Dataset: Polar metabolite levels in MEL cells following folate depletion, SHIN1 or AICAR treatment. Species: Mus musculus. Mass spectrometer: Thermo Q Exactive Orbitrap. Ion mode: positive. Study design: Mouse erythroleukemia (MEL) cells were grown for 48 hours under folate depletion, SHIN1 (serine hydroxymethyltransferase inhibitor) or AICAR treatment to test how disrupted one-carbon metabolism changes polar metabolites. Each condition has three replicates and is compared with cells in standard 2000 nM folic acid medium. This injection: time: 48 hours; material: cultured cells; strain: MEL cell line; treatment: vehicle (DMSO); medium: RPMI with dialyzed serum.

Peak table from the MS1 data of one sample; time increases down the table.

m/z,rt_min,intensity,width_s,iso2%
189.124,9.22,4.2e5,14,-
186.040,9.22,4.1e5,46,-
293.145,9.22,3.7e5,8,-
279.686,9.22,3.4e5,15,-
316.127,9.22,3.2e5,9,-
185.032,9.22,3.0e5,9,-
233.113,9.22,2.9e5,16,-
101.071,9.26,2.7e6,16,-
147.082,9.26,1.4e6,14,-
147.123,9.26,6.6e5,11,-
235.634,9.26,6.5e5,14,-
130.057,9.26,5.6e5,16,-
130.089,9.26,4.8e5,14,-
151.048,9.26,4.5e5,14,-
469.071,9.26,3.2e5,15,-
147.087,9.26,3.1e5,14,-
130.058,9.26,2.9e5,11,-
148.074,9.30,2.3e6,16,-
149.081,9.30,1.9e6,16,-
171.077,9.30,1.8e6,16,-
147.083,9.30,1.7e6,7,-
147.070,9.30,1.7e6,14,-
147.071,9.30,1.6e6,7,-
536.113,9.30,8.0e5,11,4
147.068,9.30,8.0e5,14,-
428.037,9.30,7.9e5,13,-
131.047,9.30,6.8e5,14,-
147.029,9.30,6.2e5,14,-
147.088,9.30,4.8e5,7,-
147.066,9.30,4.1e5,11,-
147.063,9.30,4.0e5,9,-
768.091,9.30,3.6e5,11,-
268.559,9.30,3.6e5,8,-
394.136,9.30,3.5e5,14,-
668.109,9.30,3.4e5,9,-
542.069,9.33,2.8e6,11,-
686.098,9.33,2.0e6,14,-
177.039,9.33,1.8e6,7,-
220.082,9.33,1.3e6,14,-
73.789,9.33,1.1e6,9,-
330.095,9.33,9.9e5,13,-
126.022,9.33,8.9e5,14,-
174.088,9.33,8.8e5,18,-
524.059,9.33,6.1e5,13,3
145.061,9.33,6.0e5,18,-
384.549,9.33,5.4e5,11,-
424.571,9.33,3.5e5,9,-
73.902,9.33,3.0e5,14,-
383.093,9.33,3.0e5,11,-
348.140,9.37,1.5e6,13,1
199.072,9.37,4.6e5,11,-
848.134,9.37,3.9e5,9,-
132.077,9.37,3.5e5,14,-
210.061,9.37,3.5e5,18,-
253.059,9.37,3.1e5,11,-
263.003,9.39,2.9e5,14,-
192.050,9.41,1.0e6,21,-
141.018,9.41,9.4e5,16,-
298.040,9.41,9.2e5,13,-
74.024,9.41,8.1e5,11,-
157.061,9.41,5.8e5,16,-
194.066,9.41,5.7e5,16,-
129.018,9.41,4.5e5,14,-
378.084,9.41,3.8e5,8,-
265.114,9.41,3.5e5,9,-
178.043,9.41,3.2e5,11,-
385.172,9.41,3.0e5,14,-
361.057,9.43,4.3e5,9,-
493.111,9.43,3.3e5,8,-
88.039,9.45,9.0e5,16,-
177.025,9.45,8.4e5,14,-
134.058,9.45,7.8e5,16,-
133.066,9.45,7.6e5,11,-
440.134,9.45,6.1e5,13,13
389.178,9.45,6.0e5,10,-
171.017,9.45,4.7e5,14,-
420.107,9.45,4.5e5,11,-
323.145,9.45,3.8e5,14,-
383.039,9.45,3.8e5,9,-
268.103,9.47,1.5e6,13,-
473.120,9.49,1.7e6,13,1
361.183,9.49,1.4e6,14,-
255.059,9.49,7.6e5,11,-
304.114,9.49,5.2e5,11,-
365.130,9.49,4.8e5,8,-
329.062,9.49,4.4e5,14,-
323.120,9.49,3.7e5,10,-
176.103,9.49,3.6e5,16,-
205.082,9.49,3.0e5,16,-
207.061,9.49,2.9e5,16,-
162.076,9.52,2.2e6,14,-
251.070,9.52,1.7e6,10,-
188.019,9.52,1.2e6,16,-
172.061,9.52,1.2e6,14,-
180.087,9.52,1.1e6,16,-
174.040,9.52,1.0e6,16,-
334.125,9.52,7.5e5,10,-
249.054,9.52,5.8e5,9,-
134.045,9.52,5.5e5,14,-
144.066,9.52,5.3e5,16,-
